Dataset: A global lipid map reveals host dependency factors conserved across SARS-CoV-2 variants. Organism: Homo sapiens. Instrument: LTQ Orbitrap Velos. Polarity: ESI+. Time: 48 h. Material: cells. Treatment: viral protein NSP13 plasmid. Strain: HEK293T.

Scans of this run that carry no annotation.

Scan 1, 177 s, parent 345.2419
mz | 202.2074 | 203.1830 | 201.1880 | 284.2893 | 263.1131 | 199.2469 | 328.3867 | 327.3109 | 271.0682 | 107.1261 | 234.1858 | 285.1942 | 198.1681
Relative | 100 | 93 | 81 | 79 | 13 | 10 | 9 | 6 | 5 | 5 | 4 | 4 | 4

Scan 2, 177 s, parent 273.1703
mz | 255.1128 | 237.2338 | 228.2829 | 200.0970 | 130.9952 | 211.1072 | 171.0364
Relative | 100 | 24 | 20 | 19 | 7 | 4 | 3

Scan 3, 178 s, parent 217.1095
mz | 199.1505 | 173.1796 | 155.1647 | 158.0218 | 100.9600
Relative | 100 | 84 | 61 | 10 | 4

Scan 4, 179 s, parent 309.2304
mz | 175.0879 | 117.0582 | 291.2953 | 251.2207 | 233.2042 | 193.1454 | 59.0765 | 292.1580 | 115.0504 | 273.3199 | 237.1237 | 249.0702 | 234.2631 | 87.0982 | 174.1322 | 245.2895 | 81.0709 | 281.2176
Relative | 100 | 64 | 32 | 29 | 24 | 20 | 11 | 10 | 9 | 8 | 7 | 6 | 5 | 4 | 4 | 3 | 3 | 3

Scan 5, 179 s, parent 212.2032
mz | 212.2017 | 142.0981 | 136.1129 | 180.1397 | 113.0713 | 103.8510 | 192.9993 | 198.8188 | 96.9970 | 123.0075
Relative | 100 | 3 | 2 | 2 | 2 | 1 | 1 | 1 | 1 | 1

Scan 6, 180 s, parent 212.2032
mz | 142.0934 | 195.2090 | 136.1455 | 168.1977 | 134.0255 | 153.0807 | 65.0847 | 166.1893 | 194.0836 | 180.1547 | 100.0001 | 69.0825 | 140.0965
Relative | 100 | 79 | 34 | 29 | 26 | 20 | 12 | 9 | 8 | 7 | 5 | 4 | 4

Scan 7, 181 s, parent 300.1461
mz | 283.2807 | 282.2559 | 254.2492 | 157.0862 | 268.3252 | 226.1923 | 123.1213 | 179.1532 | 279.0869 | 244.2902 | 85.1044 | 249.2679 | 124.1053 | 241.2094 | 158.1788 | 118.0307 | 269.2961
Relative | 100 | 73 | 53 | 20 | 18 | 18 | 15 | 14 | 10 | 9 | 8 | 8 | 5 | 4 | 4 | 4 | 3

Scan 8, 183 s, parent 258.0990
mz | 258.0980 | 198.1711 | 222.7765 | 103.9580
Relative | 100 | 2 | 2 | 1

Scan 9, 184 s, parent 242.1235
mz | 224.1382 | 207.0312 | 153.0653 | 214.2134 | 225.2707 | 111.0730 | 156.9232 | 200.1652
Relative | 100 | 34 | 10 | 8 | 7 | 6 | 5 | 3

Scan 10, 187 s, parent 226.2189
mz | 208.1541 | 155.1447 | 209.1668 | 194.2415 | 166.2060 | 193.1855 | 140.1830 | 138.1555 | 154.1222 | 192.0352 | 136.0855
Relative | 100 | 82 | 81 | 80 | 75 | 58 | 52 | 33 | 30 | 23 | 16

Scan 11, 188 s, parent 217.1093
mz | 155.0930 | 199.2351 | 173.0169 | 142.1014 | 158.1053 | 85.1001 | 176.0864 | 189.2369 | 185.2080 | 143.0755 | 117.1348
Relative | 100 | 89 | 54 | 42 | 17 | 15 | 11 | 11 | 8 | 7 | 3

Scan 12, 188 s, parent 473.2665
mz | 456.3473 | 455.5215 | 412.4619 | 391.0667 | 413.3304 | 401.7389 | 405.2136 | 318.3453 | 191.0846 | 372.3584 | 389.6530
Relative | 100 | 31 | 14 | 9 | 8 | 7 | 5 | 4 | 4 | 3 | 3

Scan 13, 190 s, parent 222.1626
mz | 222.1615 | 152.0713 | 137.0023 | 156.1028 | 151.1047 | 125.8315
Relative | 100 | 3 | 2 | 2 | 2 | 2

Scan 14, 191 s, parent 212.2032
mz | 179.1846 | 72.0961 | 176.2096 | 178.1895 | 137.0786 | 194.1790 | 100.1225 | 135.0440
Relative | 100 | 86 | 72 | 42 | 35 | 30 | 13 | 8

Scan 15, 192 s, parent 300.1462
mz | 283.2750 | 282.2819 | 254.2694 | 186.1775 | 241.1324 | 181.1004 | 268.2700 | 157.1134 | 238.0659 | 267.2138 | 283.9084 | 87.9748 | 239.2514 | 229.2763 | 226.2333 | 171.1528
Relative | 100 | 97 | 33 | 22 | 20 | 14 | 10 | 7 | 6 | 6 | 5 | 4 | 4 | 4 | 4 | 3

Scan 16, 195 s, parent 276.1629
mz | 218.1479 | 259.2871 | 174.1625 | 171.1415 | 69.0822 | 240.1401 | 243.2552 | 138.1339 | 230.2898 | 257.8338 | 234.2823 | 189.1675 | 81.0291 | 197.0002 | 195.1382 | 192.1681 | 118.1506
Relative | 100 | 27 | 24 | 18 | 12 | 12 | 11 | 10 | 10 | 6 | 6 | 5 | 5 | 5 | 4 | 4 | 3

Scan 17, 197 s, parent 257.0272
mz | 172.9564 | 230.0145 | 142.1600 | 116.9862 | 130.1205
Relative | 100 | 89 | 10 | 3 | 3

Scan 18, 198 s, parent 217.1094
mz | 155.1113 | 173.0734 | 199.1285 | 111.1020 | 156.1017
Relative | 100 | 47 | 36 | 24 | 7

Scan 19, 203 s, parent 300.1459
mz | 283.2366 | 282.2742 | 254.3047 | 268.2899 | 238.2550 | 264.2884 | 154.1772 | 281.1892 | 184.1278 | 243.2549 | 236.2893 | 145.0856 | 198.1738 | 141.1747 | 183.1962 | 253.0516 | 90.0770
Relative | 100 | 87 | 39 | 37 | 14 | 11 | 11 | 10 | 8 | 7 | 7 | 6 | 6 | 5 | 3 | 3 | 3

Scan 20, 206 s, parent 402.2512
mz | 385.3055 | 88.0567 | 235.2202 | 283.1952 | 272.1745 | 384.2545 | 332.2289 | 258.0099 | 243.1510 | 374.3411 | 344.3387 | 270.1924 | 299.2026 | 366.8073 | 284.9356 | 301.1007 | 383.3541 | 342.2157
Relative | 100 | 80 | 64 | 45 | 41 | 27 | 27 | 26 | 23 | 22 | 21 | 21 | 21 | 20 | 17 | 12 | 11 | 11

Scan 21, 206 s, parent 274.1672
mz | 186.1573 | 217.2752 | 213.2683 | 125.1016 | 106.9922 | 258.2032 | 214.2289 | 210.0309
Relative | 100 | 68 | 46 | 41 | 33 | 31 | 16 | 15

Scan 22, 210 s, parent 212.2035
mz | 72.0998 | 152.1754 | 178.1706 | 153.1747 | 180.1634 | 195.1727 | 83.9986 | 117.9932 | 154.0873
Relative | 100 | 61 | 35 | 14 | 9 | 7 | 4 | 4 | 3

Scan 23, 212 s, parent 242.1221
mz | 224.1862 | 225.2359 | 207.1745 | 205.1552 | 196.2232 | 125.1659 | 214.1539 | 158.0409 | 200.9406 | 155.1881
Relative | 100 | 54 | 28 | 22 | 19 | 13 | 11 | 8 | 7 | 6

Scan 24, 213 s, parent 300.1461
mz | 283.2565 | 254.2838 | 268.2083 | 279.9405 | 238.2076 | 269.2885 | 239.1897 | 286.2061 | 182.1990 | 197.1909 | 256.3047 | 198.2133 | 237.1098 | 229.9731 | 225.2147 | 244.1743 | 252.9679 | 210.2029
Relative | 100 | 47 | 22 | 18 | 17 | 12 | 11 | 10 | 9 | 8 | 8 | 8 | 7 | 6 | 6 | 5 | 5 | 4

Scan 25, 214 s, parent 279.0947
mz | 195.0693 | 205.0596 | 89.0585 | 261.1939 | 133.1434 | 220.9241 | 235.2176 | 243.2432 | 217.2586 | 157.1569 | 219.1777 | 191.2174 | 151.1902 | 240.9618 | 197.2541 | 165.1912 | 161.0306 | 85.0092
Relative | 100 | 43 | 34 | 25 | 15 | 12 | 11 | 10 | 9 | 7 | 5 | 5 | 5 | 4 | 3 | 3 | 3 | 3

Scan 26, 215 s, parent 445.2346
mz | 429.1713 | 428.4356 | 341.1295 | 363.0778 | 436.7578 | 427.3161 | 240.9738 | 285.2767 | 258.3249 | 402.2954 | 85.0780 | 215.1606 | 369.0101 | 313.1792 | 162.0021 | 299.0362 | 151.0327 | 327.3206
Relative | 100 | 80 | 37 | 36 | 26 | 24 | 18 | 10 | 10 | 9 | 9 | 8 | 7 | 7 | 7 | 6 | 6 | 6

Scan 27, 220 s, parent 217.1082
mz | 199.2077 | 155.1246 | 173.1595 | 129.1565 | 158.1122 | 111.0897 | 196.9311
Relative | 100 | 72 | 68 | 19 | 16 | 8 | 3

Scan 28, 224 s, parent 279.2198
mz | 195.1003 | 173.1604 | 89.0622 | 133.1262 | 177.1053 | 217.1530 | 205.1567 | 235.1902 | 151.1389 | 85.1190 | 129.1250
Relative | 100 | 39 | 39 | 33 | 27 | 12 | 7 | 4 | 3 | 3 | 3

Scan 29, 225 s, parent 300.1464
mz | 282.3215 | 281.2909 | 283.3245 | 254.2789 | 232.1549 | 81.0274 | 153.1752 | 72.0383 | 255.1881
Relative | 100 | 69 | 37 | 19 | 12 | 9 | 7 | 4 | 3

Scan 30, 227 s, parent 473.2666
mz | 456.3723 | 415.4828 | 455.3302 | 382.2804 | 392.1349 | 445.2662 | 324.1712 | 414.8321 | 405.4502 | 391.1292 | 463.8087 | 358.3837 | 311.1830 | 388.0838 | 255.2029 | 431.2162 | 119.1121 | 403.4455
Relative | 100 | 48 | 42 | 28 | 26 | 25 | 25 | 22 | 21 | 21 | 19 | 18 | 17 | 16 | 15 | 13 | 13 | 12

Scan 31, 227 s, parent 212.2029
mz | 170.1994 | 86.0635 | 136.1265 | 98.1187 | 153.1243 | 171.0342 | 194.1324 | 168.0793 | 155.1838
Relative | 100 | 98 | 90 | 30 | 24 | 15 | 15 | 13 | 9

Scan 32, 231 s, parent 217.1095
mz | 199.1720 | 173.2258 | 155.0561 | 111.1331 | 129.0312 | 143.1760 | 175.2266 | 127.1550 | 133.0658 | 145.1243 | 158.0108 | 185.1693 | 155.9397
Relative | 100 | 59 | 56 | 14 | 13 | 13 | 8 | 7 | 7 | 6 | 6 | 5 | 3

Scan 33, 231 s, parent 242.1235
mz | 225.2276 | 224.2245 | 180.2004 | 208.2386 | 182.1777 | 102.0801 | 223.1884 | 156.1090 | 139.9985 | 137.1627 | 200.0812 | 205.2271 | 72.0414
Relative | 100 | 60 | 15 | 10 | 9 | 8 | 7 | 7 | 7 | 5 | 4 | 4 | 3

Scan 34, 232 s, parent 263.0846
mz | 263.0822 | 104.9927 | 222.1385 | 199.2509 | 198.7654 | 96.8546 | 102.0032 | 117.9419
Relative | 100 | 19 | 1 | 1 | 1 | 1 | 1 | 1

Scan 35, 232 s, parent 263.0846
mz | 245.2407 | 105.0224 | 181.1631 | 246.0060 | 165.1188 | 221.1079 | 133.0944 | 150.9250 | 217.0476 | 207.1669 | 222.0889
Relative | 100 | 63 | 49 | 30 | 27 | 19 | 8 | 7 | 7 | 6 | 5

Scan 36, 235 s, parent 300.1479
mz | 283.1618 | 282.2298 | 243.2477 | 226.1201 | 232.1595 | 269.0392 | 212.0962 | 239.1941 | 187.2105 | 223.1637 | 199.2425 | 185.1364 | 240.2314 | 238.1844 | 225.0644
Relative | 100 | 78 | 26 | 20 | 14 | 13 | 12 | 11 | 11 | 10 | 10 | 9 | 8 | 7 | 4

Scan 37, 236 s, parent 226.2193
mz | 150.1786 | 209.1747 | 208.2370 | 58.0818 | 152.1932 | 185.0894 | 193.0697 | 91.0483 | 110.1449 | 194.2255 | 97.9925 | 122.0538
Relative | 100 | 71 | 58 | 40 | 30 | 19 | 19 | 9 | 6 | 5 | 4 | 4

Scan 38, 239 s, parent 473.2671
mz | 391.3096 | 357.3297 | 413.2137 | 415.3935 | 414.1801 | 349.3557 | 128.9484 | 381.4417 | 456.3050 | 326.0772 | 221.1021 | 142.9196 | 442.3639 | 455.4704 | 341.3763 | 277.2003 | 401.1458 | 412.2894
Relative | 100 | 88 | 81 | 67 | 54 | 46 | 42 | 42 | 41 | 35 | 35 | 29 | 29 | 28 | 23 | 23 | 21 | 19

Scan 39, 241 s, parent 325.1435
mz | 325.1432 | 142.9394 | 184.0268 | 255.1853 | 156.1259 | 293.2137 | 313.8191
Relative | 100 | 52 | 4 | 3 | 3 | 3 | 3

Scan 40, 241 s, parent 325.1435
mz | 307.2970 | 143.0063 | 249.2559 | 239.2657 | 308.3377 | 290.1879 | 289.1920 | 273.3102 | 209.1018 | 295.3691 | 177.1176 | 139.1139 | 121.1223 | 187.1470 | 178.1757 | 195.1568 | 134.9280 | 95.0735
Relative | 100 | 61 | 26 | 26 | 25 | 21 | 19 | 17 | 14 | 12 | 11 | 10 | 9 | 8 | 8 | 8 | 7 | 7

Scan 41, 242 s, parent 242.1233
mz | 224.2603 | 225.1374 | 182.1356 | 128.1598 | 142.0515 | 138.1308
Relative | 100 | 78 | 13 | 12 | 6 | 4

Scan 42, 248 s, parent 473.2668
mz | 455.2527 | 456.3062 | 415.1427 | 346.2598 | 357.1703 | 197.0925 | 274.2008 | 413.2845 | 315.2863 | 442.1982 | 431.2006 | 393.7077 | 429.0626 | 135.0959 | 370.0680 | 338.9997 | 390.2691 | 325.3040
Relative | 100 | 46 | 41 | 23 | 22 | 20 | 19 | 16 | 15 | 11 | 10 | 9 | 8 | 8 | 8 | 7 | 7 | 7

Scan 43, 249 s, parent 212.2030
mz | 86.1160 | 152.1336 | 72.0128 | 195.2038 | 170.1760 | 155.1711 | 141.0733 | 154.2038 | 137.1282 | 138.0252 | 169.1300 | 127.0694 | 109.0671 | 142.0929
Relative | 100 | 67 | 57 | 29 | 28 | 19 | 17 | 17 | 16 | 15 | 10 | 6 | 5 | 4

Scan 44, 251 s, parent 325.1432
mz | 142.9333 | 279.3002 | 222.1449 | 238.1243 | 265.2231 | 187.0922 | 168.1579 | 159.1302 | 165.1683 | 137.0593 | 124.0273 | 253.2480 | 250.9189 | 311.2182 | 139.1429 | 267.1679 | 293.3553 | 264.2798
Relative | 100 | 34 | 30 | 25 | 23 | 22 | 20 | 19 | 16 | 16 | 15 | 15 | 13 | 13 | 11 | 11 | 10 | 10

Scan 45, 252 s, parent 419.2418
mz | 275.1098 | 127.0624 | 293.1776 | 337.1364 | 389.7189 | 410.1398 | 359.0774 | 236.9735 | 401.2290 | 374.9809 | 402.2221 | 149.0440 | 297.9181 | 378.3080 | 317.8338 | 281.3318 | 351.2774 | 241.1890
Relative | 100 | 69 | 54 | 49 | 46 | 37 | 31 | 29 | 29 | 28 | 26 | 22 | 21 | 21 | 20 | 19 | 16 | 15

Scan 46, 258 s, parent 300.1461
mz | 300.1458 | 268.2658 | 218.0118 | 209.9703 | 292.1333 | 185.1153 | 196.9915 | 102.0692 | 101.0071 | 268.1121 | 151.0079
Relative | 100 | 2 | 1 | 1 | 1 | 1 | 1 | 1 | 1 | 1 | 1

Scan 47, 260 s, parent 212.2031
mz | 195.1773 | 86.0196 | 166.2052 | 141.0900 | 114.1350 | 194.0968 | 130.1635 | 153.1428 | 122.0793 | 110.0768 | 100.0425 | 178.2132 | 87.0449
Relative | 100 | 75 | 44 | 35 | 30 | 24 | 23 | 22 | 15 | 13 | 9 | 6 | 5

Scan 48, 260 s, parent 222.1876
mz | 222.1867 | 165.1284 | 204.1406 | 199.0935 | 188.9348 | 152.0722 | 156.8714 | 144.0976 | 194.9593
Relative | 100 | 3 | 2 | 1 | 1 | 1 | 1 | 1 | 1

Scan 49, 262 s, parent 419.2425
mz | 275.2180 | 127.1625 | 378.2772 | 389.2565 | 401.2429 | 279.3460 | 361.4426 | 359.2336 | 345.4266 | 325.2789 | 231.1028 | 261.0688 | 375.2520 | 335.3451 | 331.1880 | 147.1239 | 387.1886 | 301.0746
Relative | 100 | 39 | 38 | 33 | 29 | 21 | 16 | 15 | 13 | 13 | 12 | 10 | 10 | 10 | 10 | 9 | 9 | 8

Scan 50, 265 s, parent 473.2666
mz | 456.4196 | 415.2414 | 438.2537 | 455.2444 | 465.0621 | 343.1895 | 221.1330 | 269.1082 | 241.0338 | 391.3287 | 279.1878 | 412.0715 | 404.9872 | 283.3389 | 337.3177 | 289.1857 | 413.2400 | 385.3290
Relative | 100 | 61 | 58 | 57 | 51 | 37 | 35 | 27 | 27 | 24 | 22 | 22 | 21 | 21 | 20 | 19 | 18 | 18

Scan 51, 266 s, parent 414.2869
mz | 397.4815 | 325.3492 | 354.6992 | 398.1897 | 382.3383 | 302.2812 | 406.3373 | 356.1257 | 357.1582 | 355.3391 | 293.3544 | 252.3031 | 295.3029 | 146.1123
Relative | 100 | 12 | 10 | 9 | 7 | 5 | 5 | 4 | 4 | 4 | 4 | 4 | 3 | 3

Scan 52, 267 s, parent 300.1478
mz | 300.1461 | 268.2662 | 284.2945 | 109.9023 | 189.0012 | 111.0528 | 237.1734
Relative | 100 | 1 | 1 | 1 | 1 | 1 | 1

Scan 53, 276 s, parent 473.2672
mz | 455.4716 | 438.3350 | 415.2648 | 329.3156 | 456.4468 | 417.1847 | 391.2839 | 276.9832 | 357.2140 | 431.2314 | 409.3270 | 412.3516 | 241.0113 | 442.4465 | 414.2101 | 283.1927 | 355.3184 | 359.1936
Relative | 100 | 36 | 31 | 28 | 27 | 20 | 17 | 16 | 16 | 16 | 15 | 15 | 15 | 14 | 14 | 13 | 12 | 12

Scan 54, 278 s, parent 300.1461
mz | 300.1460 | 239.2498 | 90.0554 | 232.9402 | 243.2910 | 168.9074 | 126.0568 | 267.8035 | 282.2451 | 252.1673 | 116.1356 | 100.0191 | 116.1276 | 101.9151
Relative | 100 | 6 | 1 | 1 | 1 | 1 | 1 | 1 | 1 | 1 | 1 | 1 | 1 | 1

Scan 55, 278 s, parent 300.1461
mz | 282.2295 | 90.0935 | 255.2422 | 264.2216 | 244.9833 | 225.2690 | 230.2269 | 242.2446 | 211.2558 | 231.2567 | 93.1146
Relative | 100 | 21 | 9 | 8 | 8 | 5 | 5 | 5 | 5 | 4 | 3

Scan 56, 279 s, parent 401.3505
mz | 343.2279 | 218.9228 | 340.2944 | 383.3134 | 384.3879 | 344.1673 | 133.0214 | 242.2711 | 366.2648 | 341.2474 | 360.2471 | 205.1862 | 256.2404 | 327.2846 | 315.9946
Relative | 100 | 52 | 28 | 26 | 17 | 15 | 13 | 12 | 9 | 7 | 5 | 5 | 3 | 3 | 3

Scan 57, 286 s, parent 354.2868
mz | 103.0555 | 175.0623 | 337.2752
Relative | 100 | 48 | 12

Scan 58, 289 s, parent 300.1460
mz | 300.1461 | 90.0556 | 282.2446 | 189.8799 | 291.7673 | 96.8996 | 145.0930
Relative | 100 | 3 | 1 | 1 | 1 | 1 | 1

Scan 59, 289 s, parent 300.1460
mz | 282.2281 | 283.2033 | 90.1050 | 238.2222 | 225.2046 | 99.0439 | 169.1142
Relative | 100 | 29 | 26 | 23 | 8 | 5 | 4

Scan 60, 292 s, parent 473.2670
mz | 456.4159 | 240.9447 | 415.2557 | 309.2728 | 330.2302 | 455.5283 | 325.1700 | 429.3460 | 344.0753 | 438.7165 | 431.5165 | 399.3166 | 339.8257 | 293.0247 | 385.2542 | 391.0937 | 327.2043 | 343.1507
Relative | 100 | 73 | 26 | 24 | 23 | 17 | 16 | 14 | 13 | 13 | 12 | 12 | 12 | 11 | 11 | 11 | 10 | 10

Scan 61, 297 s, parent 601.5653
mz | 301.2469 | 584.4921 | 541.2902 | 583.6240 | 519.2361 | 515.0727 | 566.3864 | 486.4582 | 479.4731 | 448.4751 | 527.5410 | 483.2539 | 137.1161 | 339.2803 | 561.2180 | 469.3913 | 385.6674 | 575.1649
Relative | 100 | 40 | 30 | 27 | 25 | 24 | 20 | 19 | 15 | 13 | 12 | 12 | 12 | 11 | 11 | 11 | 10 | 10

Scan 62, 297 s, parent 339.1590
mz | 339.1589 | 142.9392 | 274.9766 | 97.1017 | 301.0437
Relative | 100 | 89 | 3 | 3 | 3

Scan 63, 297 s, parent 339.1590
mz | 321.3470 | 142.9738 | 247.2588 | 121.0143 | 279.2483 | 169.1911 | 322.3106 | 81.0800 | 217.2060 | 320.3894 | 278.2969 | 123.1564 | 295.2088 | 153.1419 | 283.2776 | 165.1723 | 281.2273 | 293.1955
Relative | 100 | 91 | 76 | 55 | 39 | 28 | 27 | 26 | 22 | 21 | 19 | 19 | 15 | 13 | 12 | 11 | 11 | 10

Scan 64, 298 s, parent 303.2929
mz | 242.2688 | 241.2615 | 240.2670
Relative | 100 | 66 | 20

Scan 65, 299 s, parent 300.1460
mz | 300.1458 | 90.0552 | 282.2462 | 210.0097 | 268.2652 | 199.9718 | 150.0284 | 158.9100 | 289.2266 | 239.7977
Relative | 100 | 5 | 2 | 1 | 1 | 1 | 1 | 1 | 1 | 1

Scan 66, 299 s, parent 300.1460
mz | 282.2801 | 90.1165 | 256.2943 | 239.1468 | 72.1006 | 269.3107
Relative | 100 | 14 | 6 | 6 | 6 | 6

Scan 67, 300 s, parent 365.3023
mz | 347.3098 | 356.2421 | 329.1018 | 249.0452 | 291.2032 | 333.3642 | 155.0893 | 282.2852 | 346.3821 | 320.9457 | 305.2672 | 267.2349 | 283.3410 | 293.1867 | 271.3421 | 179.1897 | 322.2740 | 185.1019
Relative | 100 | 30 | 30 | 24 | 21 | 20 | 15 | 12 | 12 | 12 | 11 | 10 | 10 | 10 | 9 | 8 | 5 | 4

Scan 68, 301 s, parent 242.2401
mz | 242.2394 | 184.1779 | 207.1374
Relative | 100 | 1 | 1

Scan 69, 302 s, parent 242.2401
mz | 225.2552 | 212.2412 | 184.2216 | 142.1864
Relative | 100 | 31 | 24 | 8

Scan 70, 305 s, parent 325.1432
mz | 142.9157 | 307.3048 | 308.3208 | 289.7496 | 306.3022 | 283.3057 | 149.1618 | 261.1891 | 161.1776 | 296.3589 | 282.3149 | 115.0873 | 169.0870
Relative | 100 | 38 | 11 | 8 | 7 | 6 | 5 | 5 | 4 | 4 | 4 | 3 | 3

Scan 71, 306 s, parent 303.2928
mz | 242.2397 | 303.2917 | 241.2366 | 240.2333
Relative | 100 | 41 | 29 | 13

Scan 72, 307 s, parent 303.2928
mz | 242.2202 | 241.2254 | 240.2337
Relative | 100 | 66 | 19

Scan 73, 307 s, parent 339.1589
mz | 339.1590 | 142.9393 | 95.0863 | 265.2548
Relative | 100 | 54 | 2 | 2

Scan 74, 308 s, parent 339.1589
mz | 142.9801 | 321.3074 | 265.3068 | 279.1896 | 247.2719 | 121.1398 | 163.2143 | 302.1116 | 128.1226 | 140.1573 | 135.1357 | 227.2732 | 151.0913 | 281.3102 | 324.0964 | 160.8893 | 280.2398 | 267.2876
Relative | 100 | 80 | 71 | 41 | 30 | 24 | 23 | 19 | 18 | 18 | 17 | 16 | 13 | 11 | 11 | 9 | 9 | 8
